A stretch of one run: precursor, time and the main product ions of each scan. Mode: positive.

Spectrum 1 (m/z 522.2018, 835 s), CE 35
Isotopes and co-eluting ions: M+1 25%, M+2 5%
162.9582 <20> 222.1414 <11> 276.0675 <6>
324.8149 <53> 342.0094 <36> 342.7766 <100>
371.1626 <20> 404.4064 <14> 445.5300 <12>
450.2460 <15> 480.2316 <10> 485.7859 <12>
486.8607 <7> 495.0804 <10> 504.6003 <41>
505.4257 <7>

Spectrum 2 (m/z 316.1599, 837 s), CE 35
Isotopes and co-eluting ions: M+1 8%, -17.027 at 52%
109.0365 <27> 109.8978 <18> 137.0517 <37>
138.0763 <19> 145.1716 <5> 153.0436 <16>
154.0575 <100> 162.9042 <5> 195.1384 <5>
208.0187 <8> 210.1709 <6> 213.0196 <11>
215.1183 <8> 239.1832 <7> 254.0653 <8>
256.1114 <8> 271.1715 <15> 272.3245 <6>
273.3074 <6> 297.2166 <27> 298.1325 <73>
301.3186 <5>

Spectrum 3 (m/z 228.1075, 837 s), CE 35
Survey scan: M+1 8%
74.0665 <2> 88.0454 <3> 101.9504 <2>
115.9383 <3> 120.8898 <1> 125.0612 <1>
126.8388 <7> 140.0621 <26> 141.1355 <3>
143.0473 <2> 149.9695 <1> 156.1677 <1>
157.9269 <2> 159.0891 <2> 167.9670 <3>
181.9651 <9> 184.2287 <8> 187.1656 <2>
193.0118 <52> 200.1888 <3> 209.9724 <100>
211.0333 <34>

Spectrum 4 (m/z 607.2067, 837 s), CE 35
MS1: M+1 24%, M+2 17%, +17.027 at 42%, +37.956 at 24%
247.2122 <24> 248.1804 <4> 324.3994 <3>
342.6997 <9> 345.1415 <3> 353.2806 <3>
362.3433 <5> 379.1719 <100> 409.3369 <3>
445.5094 <8> 457.0907 <3> 473.4411 <4>
475.2911 <26> 481.2557 <3> 491.2391 <18>
499.6535 <7> 507.2844 <9> 533.1398 <6>
545.4428 <4> 547.1304 <5> 553.5566 <4>
589.1970 <19>

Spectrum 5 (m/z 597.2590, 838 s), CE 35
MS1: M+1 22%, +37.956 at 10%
175.0192 <10> 231.2394 <9> 247.1209 <31>
248.2729 <13> 249.1519 <10> 283.3226 <18>
287.0488 <10> 302.9888 <15> 335.2500 <21>
340.3389 <17> 400.9182 <11> 435.2897 <34>
465.2575 <91> 479.1062 <18> 481.3700 <14>
498.9694 <9> 499.7311 <8> 553.1455 <27>
555.3036 <8> 561.4467 <19> 579.4056 <100>
583.9454 <16>

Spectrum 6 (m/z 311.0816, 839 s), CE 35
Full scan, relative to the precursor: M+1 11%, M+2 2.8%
116.9998 <1> 144.9676 <2> 162.9603 <25>
180.9225 <100> 235.0392 <15> 274.9556 <1>
293.0479 <7>

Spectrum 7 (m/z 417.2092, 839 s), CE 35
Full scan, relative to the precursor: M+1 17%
118.8818 <64> 136.9317 <100> 255.0760 <2>
297.7139 <6> 298.6957 <37> 397.8184 <1>

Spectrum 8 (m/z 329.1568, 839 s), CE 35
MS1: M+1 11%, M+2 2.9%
136.9284 <18> 148.9924 <20> 166.9459 <100>
177.0471 <18> 178.9620 <45> 180.8184 <17>
193.8454 <17> 197.0971 <42> 230.9910 <12>
233.1201 <22> 236.8830 <24> 243.2136 <23>
263.1133 <83> 269.2200 <25> 283.0599 <26>
284.9848 <23> 286.8983 <35> 310.9174 <93>
314.2426 <28>

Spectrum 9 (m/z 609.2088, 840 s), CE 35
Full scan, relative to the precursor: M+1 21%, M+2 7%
205.1573 <5> 263.0076 <6> 287.0500 <14>
291.3073 <6> 295.2243 <6> 304.9982 <10>
305.7722 <16> 309.3435 <9> 310.8712 <9>
347.3705 <8> 353.0385 <100> 363.4485 <12>
429.2025 <10> 432.2081 <34> 447.1955 <21>
475.3973 <12> 485.0103 <12> 493.2766 <6>
533.5602 <5> 543.3295 <7> 561.3033 <18>
591.4153 <40>

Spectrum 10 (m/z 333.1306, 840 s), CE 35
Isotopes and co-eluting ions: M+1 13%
108.9905 <2> 137.0778 <2> 152.9552 <7>
170.9925 <9> 315.1348 <100>

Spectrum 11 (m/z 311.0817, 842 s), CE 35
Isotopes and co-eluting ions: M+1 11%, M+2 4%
116.9594 <1> 144.9686 <2> 163.0162 <25>
180.9171 <100> 235.0929 <16> 293.1218 <6>

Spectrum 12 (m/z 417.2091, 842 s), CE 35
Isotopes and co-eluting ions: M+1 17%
118.9888 <72> 119.9290 <1> 122.9926 <1>
137.0866 <100> 235.0282 <2> 236.1587 <3>
236.9233 <2> 254.1542 <2> 255.1081 <2>
269.2022 <1> 278.9775 <2> 281.0710 <2>
285.1165 <3> 295.3145 <1> 297.1777 <3>
298.1500 <12> 298.8792 <32> 313.2676 <1>
331.0937 <2> 380.2773 <1> 397.8553 <2>
399.1259 <7>

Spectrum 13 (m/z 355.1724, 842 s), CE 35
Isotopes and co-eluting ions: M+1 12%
141.0934 <55> 142.0482 <9> 143.1525 <4>
147.1929 <8> 157.0766 <24> 158.9662 <6>
162.9929 <15> 174.9837 <100> 181.0551 <81>
183.1716 <3> 192.8508 <12> 195.0175 <3>
217.0095 <3> 235.1396 <6> 265.1805 <3>
278.9363 <6> 283.3190 <5> 289.1450 <4>
307.0704 <3> 309.0409 <7> 310.8419 <8>
337.2077 <38>

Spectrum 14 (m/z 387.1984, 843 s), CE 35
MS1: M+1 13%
119.0392 <100> 165.0524 <1> 206.9854 <2>
214.8376 <1> 224.0947 <1> 225.1074 <7>
239.1820 <2> 247.1663 <3> 255.1335 <3>
265.2516 <3> 268.2168 <2> 268.9501 <23>
327.2462 <4> 369.1355 <8>

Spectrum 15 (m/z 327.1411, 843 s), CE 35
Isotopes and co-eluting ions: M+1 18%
106.0165 <4> 119.0194 <87> 147.1311 <9>
149.0232 <8> 152.9707 <8> 165.0823 <15>
181.0829 <6> 183.0723 <28> 186.9223 <5>
195.2282 <10> 196.9613 <4> 214.9471 <4>
233.2672 <13> 250.8733 <16> 265.0917 <7>
269.1344 <8> 270.1952 <26> 281.1750 <12>
291.0624 <9> 299.2944 <5> 309.1454 <100>
310.2311 <6>

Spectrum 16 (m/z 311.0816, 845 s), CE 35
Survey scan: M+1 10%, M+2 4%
116.9237 <1> 144.9720 <2> 163.0074 <25>
180.9257 <100> 235.0181 <15> 275.0459 <1>
293.1925 <6>

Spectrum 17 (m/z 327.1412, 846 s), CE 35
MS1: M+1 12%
97.1076 <4> 145.1395 <7> 183.0677 <26>
187.1359 <13> 193.0808 <4> 197.1633 <5>
215.0581 <10> 228.2641 <4> 250.9539 <8>
264.9678 <11> 266.8251 <6> 269.2114 <11>
270.1147 <5> 271.0666 <5> 281.3071 <8>
283.1304 <17> 284.2068 <5> 291.1982 <10>
298.3392 <5> 309.1902 <100> 312.1782 <5>
325.0896 <6>

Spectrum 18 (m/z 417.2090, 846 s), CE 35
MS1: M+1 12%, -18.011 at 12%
136.9030 <17> 181.2102 <6> 216.9202 <18>
227.1940 <8> 253.1313 <13> 255.0048 <31>
261.1673 <7> 293.1889 <8> 295.2326 <16>
301.2715 <11> 319.2123 <7> 329.0923 <10>
336.9470 <14> 365.3296 <9> 371.1333 <17>
373.3744 <24> 374.3564 <9> 381.2130 <28>
394.4285 <7> 399.1855 <100> 401.9843 <9>
411.4255 <21>

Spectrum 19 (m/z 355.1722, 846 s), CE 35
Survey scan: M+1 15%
128.9262 <6> 141.0955 <21> 145.1017 <6>
157.0960 <43> 162.9964 <28> 175.1194 <100>
179.2239 <4> 180.9895 <76> 192.9367 <4>
219.2333 <5> 221.0089 <5> 235.1311 <6>
253.1273 <7> 266.7951 <4> 278.9807 <9>
293.0671 <9> 307.2402 <5> 309.1613 <8>
311.0988 <13> 324.9028 <7> 327.1935 <10>
337.1238 <48>

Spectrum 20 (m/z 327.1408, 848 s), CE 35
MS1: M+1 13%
96.9327 <4> 118.8667 <5> 132.9475 <10>
145.1228 <10> 165.0425 <5> 183.0146 <25>
187.0873 <15> 195.1032 <8> 204.9821 <18>
215.1067 <8> 221.0706 <4> 229.1332 <7>
251.0838 <6> 265.0726 <12> 266.9678 <5>
269.2730 <9> 270.1835 <16> 281.1324 <14>
283.0900 <13> 285.2998 <5> 299.2077 <5>
309.1517 <100>

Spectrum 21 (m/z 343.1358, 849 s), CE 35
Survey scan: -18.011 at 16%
118.9854 <52> 154.1846 <7> 162.9752 <16>
181.1115 <53> 195.0720 <9> 205.1656 <8>
209.2296 <8> 211.2180 <10> 212.9727 <41>
222.8763 <11> 274.2361 <8> 279.2666 <10>
281.2066 <7> 282.1830 <8> 282.9272 <9>
284.2938 <8> 285.1395 <7> 291.1243 <8>
296.7158 <17> 298.8030 <12> 325.1475 <100>
328.1784 <8>

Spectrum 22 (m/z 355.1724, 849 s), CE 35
116.9097 <6> 141.0098 <22> 157.0948 <55>
163.0553 <28> 175.1269 <100> 179.0480 <9>
181.0134 <69> 192.9990 <18> 195.1604 <7>
246.9059 <9> 256.2985 <6> 267.1271 <7>
279.2062 <8> 283.9288 <7> 289.7515 <8>
296.7997 <9> 301.3221 <5> 319.1317 <10>
331.2327 <6> 332.0422 <9> 337.0761 <55>
340.2216 <6>

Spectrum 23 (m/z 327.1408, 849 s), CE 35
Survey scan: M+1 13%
149.0985 <19> 153.1909 <14> 166.9698 <58>
195.1332 <8> 196.8486 <16> 198.8316 <7>
207.1532 <10> 209.0546 <9> 237.1103 <14>
239.1253 <18> 250.9612 <9> 267.0922 <27>
268.1974 <8> 271.1195 <14> 283.2133 <54>
285.1646 <54> 287.1255 <13> 300.1957 <13>
301.2101 <26> 310.3369 <43> 311.1752 <100>
314.0490 <13>

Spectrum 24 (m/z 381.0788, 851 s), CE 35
184.2138 <4> 189.2256 <3> 201.0268 <100>
218.0940 <11> 219.0682 <93> 233.1982 <9>
242.2268 <3> 251.0108 <4> 259.0225 <5>
264.9862 <12> 273.3293 <3> 290.9738 <17>
293.1633 <8> 305.3162 <5> 307.0465 <5>
317.1844 <6> 318.8337 <45> 334.8331 <3>
337.1087 <6> 344.9936 <16> 362.1841 <8>
363.2037 <48>

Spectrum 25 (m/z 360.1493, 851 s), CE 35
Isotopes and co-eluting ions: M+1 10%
106.0149 <7> 134.0630 <5> 150.0267 <10>
163.0581 <5> 176.9598 <4> 179.0683 <53>
179.9244 <53> 197.0534 <82> 198.0809 <100>
225.9883 <7> 244.2600 <6> 252.0945 <7>
260.1990 <5> 268.9636 <4> 269.9534 <7>
286.2234 <8> 300.2686 <15> 313.7110 <8>
323.9943 <4> 342.2581 <47> 350.6953 <7>
351.3891 <9>

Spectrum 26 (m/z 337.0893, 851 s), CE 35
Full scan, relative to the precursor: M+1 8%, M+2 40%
124.9801 <65> 130.9766 <23> 156.9739 <7>
172.9682 <8> 173.9150 <13> 175.0926 <100>
202.9511 <6> 207.1728 <17> 220.2675 <5>
221.1411 <15> 234.8478 <6> 249.0918 <7>
272.2041 <6> 291.2180 <5> 293.0652 <9>
294.9255 <7> 301.0571 <28> 309.1115 <9>
316.3394 <7> 318.3377 <36> 319.1717 <78>
328.0511 <47>

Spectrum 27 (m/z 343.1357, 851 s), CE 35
118.9275 <97> 131.0816 <5> 163.0570 <11>
173.1554 <4> 180.9512 <35> 184.9532 <4>
211.1883 <8> 213.0124 <11> 241.0781 <4>
250.7952 <5> 266.9944 <5> 281.2221 <7>
283.1967 <6> 297.1130 <17> 299.1239 <12>
301.8090 <5> 314.3547 <100> 315.3297 <14>
324.3340 <56> 325.1522 <72> 327.1652 <5>
329.2413 <4>

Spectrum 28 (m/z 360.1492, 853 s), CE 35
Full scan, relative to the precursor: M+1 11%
109.0041 <4> 130.9699 <4> 132.0139 <8>
149.1960 <3> 151.8860 <6> 162.0530 <8>
167.8364 <3> 179.0589 <29> 180.1349 <44>
197.0912 <52> 198.1025 <100> 211.0522 <4>
228.2014 <5> 231.2754 <3> 243.0573 <3>
264.2659 <8> 288.8209 <6> 300.1580 <12>
324.7022 <3> 329.9723 <6> 331.6738 <4>
342.3090 <35>

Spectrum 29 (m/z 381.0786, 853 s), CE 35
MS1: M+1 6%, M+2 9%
135.0542 <3> 182.9162 <3> 200.9522 <68>
207.0387 <3> 219.0542 <100> 233.0922 <11>
251.0202 <6> 265.0452 <11> 290.2948 <4>
290.9323 <25> 299.8616 <5> 301.1253 <4>
317.1135 <3> 319.0184 <60> 333.0252 <3>
334.2233 <5> 335.1290 <3> 337.1857 <7>
343.2364 <3> 344.9253 <22> 349.1872 <3>
363.0254 <74>

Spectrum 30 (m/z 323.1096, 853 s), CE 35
118.9824 <20> 147.0424 <2> 161.1304 <7>
162.9932 <3> 165.1846 <3> 181.0400 <22>
193.0319 <44> 205.0296 <2> 207.1992 <22>
215.1384 <2> 217.1211 <4> 233.0023 <37>
249.0639 <2> 251.2178 <4> 261.0400 <67>
263.0469 <3> 276.8862 <37> 279.2356 <6>
286.9316 <25> 291.1488 <5> 295.1810 <5>
304.9984 <100>

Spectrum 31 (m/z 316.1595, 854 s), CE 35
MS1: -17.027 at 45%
109.0364 <19> 109.9384 <16> 136.0706 <31>
136.9212 <27> 138.0736 <13> 153.0676 <17>
153.9927 <86> 164.0570 <7> 177.1338 <7>
214.0898 <17> 228.9644 <8> 270.9274 <13>
272.0706 <67> 273.3144 <27> 274.3059 <17>
280.1909 <10> 285.1790 <10> 298.2523 <100>
299.0195 <31> 300.2976 <15> 301.2174 <12>
302.1249 <12>

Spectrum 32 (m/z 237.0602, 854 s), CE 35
96.9318 <1> 131.0111 <1> 150.9935 <15>
158.9228 <1> 163.0043 <1> 165.9887 <100>
167.0763 <9> 171.0777 <1> 176.9528 <3>
179.1062 <2> 180.0255 <5> 181.1261 <3>
188.9593 <3> 191.0601 <11> 192.8534 <4>
200.9682 <2> 209.0215 <5> 219.1152 <15>
221.1492 <3>

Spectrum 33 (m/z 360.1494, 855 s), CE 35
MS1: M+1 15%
107.1274 <3> 116.1281 <3> 133.0016 <3>
148.9597 <10> 153.1042 <3> 178.8974 <23>
180.0624 <44> 197.1306 <35> 198.1773 <100>
230.7513 <3> 244.1125 <3> 268.8825 <3>
271.7942 <20> 287.6818 <4> 297.6813 <3>
300.0897 <3> 314.7341 <4> 316.1074 <7>
325.3187 <4> 328.1883 <3> 342.3665 <36>
343.0091 <8>

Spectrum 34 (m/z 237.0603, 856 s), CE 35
87.0065 <1> 123.0536 <1> 148.9665 <1>
151.0515 <7> 152.8397 <1> 165.9771 <100>
167.0408 <9> 175.1329 <3> 176.9785 <12>
180.0685 <4> 191.0474 <13> 192.9083 <4>
195.1740 <3> 201.0135 <3> 207.0257 <3>
209.0924 <5> 219.0453 <20> 220.9731 <3>

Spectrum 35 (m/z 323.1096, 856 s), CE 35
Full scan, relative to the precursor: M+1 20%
118.9443 <81> 131.0833 <3> 149.0386 <3>
161.1891 <5> 162.9223 <6> 164.9257 <4>
175.0335 <6> 181.1010 <27> 187.0765 <3>
193.0427 <55> 207.2146 <19> 215.1551 <3>
232.9886 <30> 251.0906 <6> 259.0969 <4>
261.0248 <78> 276.8402 <26> 279.0814 <3>
286.9684 <31> 291.2803 <3> 295.0651 <5>
304.9197 <100>

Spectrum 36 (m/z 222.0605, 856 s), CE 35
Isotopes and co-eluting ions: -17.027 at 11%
113.0209 <7> 143.0706 <1> 168.9196 <8>
185.1860 <1> 186.7939 <100> 203.1257 <1>
204.0319 <12>

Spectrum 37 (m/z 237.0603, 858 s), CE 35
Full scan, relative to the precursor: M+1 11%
133.0029 <3> 144.9201 <2> 151.0330 <11>
163.1767 <2> 165.9634 <100> 167.0947 <10>
173.0611 <2> 177.0893 <7> 178.9160 <3>
180.1466 <5> 181.1624 <2> 182.9477 <2>
188.8773 <1> 191.0135 <19> 193.0416 <6>
195.0895 <3> 200.9836 <3> 206.1816 <2>
207.0653 <3> 209.2115 <5> 219.0823 <18>
221.1252 <4>

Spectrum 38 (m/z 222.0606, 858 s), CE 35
104.8801 <2> 112.9718 <89> 122.9990 <6>
130.0797 <5> 136.9200 <3> 142.9989 <8>
152.0819 <9> 155.0450 <1> 157.1643 <1>
168.9762 <100> 175.1315 <8> 176.0943 <1>
185.2296 <15> 193.0659 <2> 193.9439 <1>
204.0549 <81>

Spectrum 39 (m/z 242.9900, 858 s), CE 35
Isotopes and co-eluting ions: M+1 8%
84.9488 <17> 98.9515 <2> 101.0494 <1>
116.9662 <2> 129.1342 <21> 145.1358 <17>
153.1883 <2> 159.0686 <1> 165.0006 <8>
169.0033 <5> 176.8375 <1> 182.9762 <6>
188.9435 <2> 195.2196 <4> 196.0812 <8>
197.1493 <100> 198.1668 <1> 207.9976 <2>
215.2135 <5> 224.0098 <13> 225.0680 <62>
226.1405 <3>

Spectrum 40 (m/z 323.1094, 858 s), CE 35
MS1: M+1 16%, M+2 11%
118.9942 <100> 135.0168 <2> 142.9936 <3>
160.8395 <4> 162.9464 <2> 174.9692 <3>
180.9656 <15> 192.9136 <34> 205.0577 <1>
207.1635 <15> 214.7617 <4> 232.9168 <26>
242.9876 <1> 251.1443 <2> 260.9788 <46>
276.9309 <23> 279.0215 <4> 286.9588 <15>
291.1102 <4> 295.1916 <5> 304.3591 <4>
304.9717 <57>

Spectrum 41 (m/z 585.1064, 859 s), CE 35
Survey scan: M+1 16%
258.3000 <7> 260.9560 <10> 302.9126 <6>
321.0262 <16> 344.8442 <9> 363.2559 <8>
375.2887 <7> 380.9783 <100> 405.2687 <9>
408.9464 <31> 423.1490 <21> 438.9510 <13>
451.0825 <25> 455.0928 <11> 462.9320 <8>
485.2798 <6> 493.0372 <11> 523.2146 <6>
530.3704 <14> 541.7922 <5> 566.9933 <24>
568.2849 <8>

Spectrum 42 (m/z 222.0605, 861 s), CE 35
112.9710 <10> 142.9811 <1> 168.9272 <12>
186.1919 <11> 186.8110 <100> 203.8851 <10>
204.7739 <17>

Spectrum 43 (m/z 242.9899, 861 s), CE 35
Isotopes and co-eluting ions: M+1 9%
71.0111 <2> 84.9459 <28> 99.0024 <3>
116.9262 <1> 127.0854 <3> 129.0378 <27>
145.1024 <14> 149.1154 <1> 151.0143 <1>
153.1618 <3> 154.0713 <2> 165.0377 <13>
169.0311 <4> 171.0897 <2> 183.1426 <2>
197.0542 <100> 199.1014 <2> 207.1223 <3>
215.1543 <11> 224.0436 <23> 225.1242 <57>
226.0828 <1>

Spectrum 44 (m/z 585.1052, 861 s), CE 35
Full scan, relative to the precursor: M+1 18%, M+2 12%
303.0976 <4> 321.2980 <5> 332.7775 <8>
381.1981 <100> 395.1190 <4> 403.0145 <6>
409.0502 <17> 423.1196 <21> 439.2441 <11>
451.0216 <24> 455.1854 <6> 463.0645 <11>
483.3297 <16> 489.6539 <7> 493.1988 <28>
495.2247 <4> 521.6793 <8> 525.1335 <6>
539.3716 <6> 565.0093 <6> 566.2523 <10>
567.1843 <52>

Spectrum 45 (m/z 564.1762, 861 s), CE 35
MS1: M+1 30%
255.2229 <26> 256.1015 <12> 288.7641 <8>
313.0889 <18> 324.9908 <23> 325.9705 <22>
331.7603 <17> 340.7117 <9> 343.2744 <9>
348.9380 <7> 359.9230 <77> 371.1595 <13>
372.0927 <9> 402.1937 <17> 429.6588 <11>
431.2589 <38> 462.0662 <18> 488.4049 <10>
518.2526 <7> 528.9338 <16> 545.5806 <100>
546.5035 <22>

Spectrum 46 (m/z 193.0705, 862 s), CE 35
76.8910 <2> 85.9891 <1> 88.9798 <1>
94.9072 <2> 108.8573 <1> 110.9123 <2>
128.8954 <6> 132.0095 <1> 135.0454 <2>
138.8736 <4> 145.9524 <4> 146.9759 <100>
149.0761 <2> 151.0282 <1> 157.0077 <34>
162.7960 <7> 164.9749 <27> 175.0776 <51>

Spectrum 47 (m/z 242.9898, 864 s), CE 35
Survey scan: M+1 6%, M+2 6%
84.9681 <18> 99.0797 <1> 117.0596 <1>
127.0303 <1> 128.0101 <2> 129.0095 <28>
145.1052 <23> 159.1272 <3> 165.2142 <2>
168.0090 <1> 194.9310 <1> 197.1622 <100>
199.1570 <2> 211.1143 <2> 215.1375 <11>
224.0503 <8> 224.9914 <37>

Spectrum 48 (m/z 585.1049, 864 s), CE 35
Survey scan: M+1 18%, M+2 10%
261.2605 <3> 298.8015 <3> 303.0717 <3>
341.0720 <5> 360.9402 <5> 363.1517 <4>
379.0400 <6> 381.2398 <100> 405.0495 <10>
409.0967 <5> 422.9762 <9> 434.3433 <3>
453.1829 <12> 459.7654 <5> 462.8976 <5>
464.2515 <4> 480.5480 <4> 493.2385 <7>
505.2357 <4> 540.9278 <4> 563.2737 <3>
567.0353 <40>

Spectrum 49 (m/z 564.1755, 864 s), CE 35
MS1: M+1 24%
197.1231 <37> 221.2692 <11> 255.2264 <12>
258.8068 <29> 313.2530 <100> 314.2552 <28>
349.0472 <10> 359.8227 <48> 361.3873 <10>
371.0897 <20> 401.1713 <19> 402.1526 <14>
425.0458 <17> 426.8855 <12> 431.3826 <24>
433.9890 <13> 462.1449 <16> 488.1481 <12>
519.2254 <13> 528.2327 <9> 545.4123 <26>
546.6453 <57>

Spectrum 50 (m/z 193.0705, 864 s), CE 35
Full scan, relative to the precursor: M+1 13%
76.8877 <2> 85.0389 <3> 96.9986 <3>
105.0981 <2> 109.0539 <1> 119.1204 <3>
122.9909 <3> 125.0067 <2> 129.0492 <7>
133.0284 <3> 134.1786 <1> 136.9551 <2>
138.9619 <6> 146.9387 <100> 148.9943 <3>
151.0490 <3> 152.0861 <2> 156.9436 <40>
161.0411 <2> 163.0206 <3> 165.0237 <17>
174.9081 <53>

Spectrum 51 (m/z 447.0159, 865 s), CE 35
153.0208 <19> 239.0861 <21> 243.1521 <24>
248.9230 <20> 255.0044 <14> 285.2239 <63>
295.0858 <32> 313.0916 <28> 314.0674 <14>
315.1846 <14> 316.9648 <28> 322.9559 <13>
329.1055 <14> 330.9485 <15> 344.8884 <16>
348.9071 <21> 354.9290 <92> 384.1618 <13>
393.0633 <14> 410.2847 <25> 420.3811 <17>
429.2843 <100>

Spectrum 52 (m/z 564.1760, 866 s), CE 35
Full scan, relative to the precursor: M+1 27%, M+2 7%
221.2809 <8> 235.2889 <6> 282.1122 <12>
307.2485 <7> 309.3153 <17> 313.1896 <78>
326.0806 <7> 342.8010 <43> 360.0493 <100>
369.1322 <19> 371.1381 <7> 376.1851 <14>
387.2235 <6> 401.2469 <16> 428.9825 <17>
431.1972 <7> 434.1086 <17> 457.3705 <10>
528.3331 <5> 534.9850 <10> 545.8317 <25>
547.0186 <14>

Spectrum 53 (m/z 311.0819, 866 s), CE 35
106.9701 <2> 144.9476 <3> 162.9544 <24>
180.9563 <100> 235.0264 <16> 247.0677 <1>
275.1198 <1> 293.0522 <9>

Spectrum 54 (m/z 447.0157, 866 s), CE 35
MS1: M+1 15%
134.9781 <7> 151.9406 <6> 214.0841 <6>
230.9722 <15> 243.0061 <32> 247.0453 <6>
248.9279 <14> 267.2707 <7> 285.2969 <22>
289.1166 <10> 295.1643 <18> 299.3168 <12>
317.1805 <14> 323.0031 <10> 345.1188 <6>
355.0991 <69> 365.4368 <6> 383.3297 <7>
399.8791 <13> 401.9236 <7> 410.7207 <27>
428.8966 <100>

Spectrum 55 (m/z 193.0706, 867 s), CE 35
76.9710 <2> 84.9748 <1> 86.9964 <1>
119.0872 <1> 122.9055 <2> 129.0809 <7>
133.0721 <2> 135.0934 <3> 136.9746 <1>
146.8622 <100> 147.9083 <1> 148.9578 <6>
150.9640 <6> 151.9258 <1> 156.8842 <28>
161.0963 <2> 163.1300 <5> 165.1169 <22>
174.1060 <2> 175.1109 <39>

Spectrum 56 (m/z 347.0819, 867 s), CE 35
198.9702 <1> 227.0698 <4> 270.2200 <2>
271.1064 <37> 283.2037 <1> 301.0179 <3>
329.0515 <100>

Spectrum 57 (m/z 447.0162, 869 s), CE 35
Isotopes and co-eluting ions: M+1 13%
141.0859 <5> 197.0263 <7> 243.0464 <27>
247.1772 <8> 250.2060 <6> 252.9624 <5>
285.0238 <21> 291.2476 <6> 295.2103 <40>
297.1880 <6> 313.1249 <5> 317.1348 <16>
349.2502 <8> 355.0324 <36> 358.0418 <5>
367.0457 <16> 393.8449 <7> 405.2676 <8>
411.0395 <20> 429.2586 <100> 430.3735 <9>
431.3180 <8>

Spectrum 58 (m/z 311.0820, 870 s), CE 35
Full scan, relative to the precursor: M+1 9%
106.9968 <2> 116.9408 <1> 144.9640 <3>
163.0753 <24> 180.9286 <100> 234.9848 <16>
275.1599 <2> 293.1869 <8>

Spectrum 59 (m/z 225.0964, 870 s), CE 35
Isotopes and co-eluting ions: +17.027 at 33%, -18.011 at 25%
84.9555 <2> 94.9426 <2> 104.9662 <6>
113.0513 <5> 121.0185 <8> 147.0547 <7>
150.9932 <3> 153.0769 <3> 161.1467 <3>
162.9252 <4> 165.0831 <13> 171.1269 <4>
178.9860 <31> 181.0784 <5> 183.0080 <4>
183.8856 <4> 188.9967 <21> 189.8916 <7>
197.0732 <11> 206.9880 <100> 209.0351 <6>
215.8853 <3>

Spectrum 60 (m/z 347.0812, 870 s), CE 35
199.1281 <2> 227.0618 <4> 270.2069 <2>
271.0983 <39> 283.0872 <2> 289.1424 <2>
301.1331 <3> 328.0994 <7> 329.1095 <100>

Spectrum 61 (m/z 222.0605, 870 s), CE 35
107.0435 <1> 112.9844 <10> 113.9239 <3>
142.9324 <2> 152.0868 <1> 162.8859 <4>
169.0669 <8> 170.0342 <5> 176.9622 <4>
186.2090 <13> 186.9078 <100> 187.9468 <67>
192.9834 <1> 195.1207 <2> 204.1763 <6>
204.9841 <30> 205.8056 <8> 207.0586 <6>

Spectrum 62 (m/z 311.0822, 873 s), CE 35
106.9813 <2> 116.8615 <1> 145.0401 <2>
162.9523 <24> 180.9919 <100> 234.9769 <16>
247.1590 <1> 275.0717 <2> 293.0241 <9>

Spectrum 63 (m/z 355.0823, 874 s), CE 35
116.8356 <8> 141.1229 <9> 151.0840 <48>
175.0243 <23> 181.0046 <11> 185.0854 <7>
192.9412 <9> 195.2382 <15> 204.8315 <7>
221.0697 <9> 225.0280 <7> 253.1654 <8>
279.1162 <14> 309.1323 <10> 311.0356 <16>
313.2104 <32> 322.8595 <9> 324.0985 <7>
326.4066 <100> 327.2885 <19> 331.1759 <12>
337.1966 <63>

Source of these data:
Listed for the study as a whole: Petroselinum crispum, blank sample
Mass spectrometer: LTQ-FT (Thermo Fisher Scientific)
Run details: treatment: greenhouse grown, 15N labeled; tissue: shoot; cultivar: Paramount; organism: Petroselinum crispum
Project: LC-MS analysis of parsley
Repository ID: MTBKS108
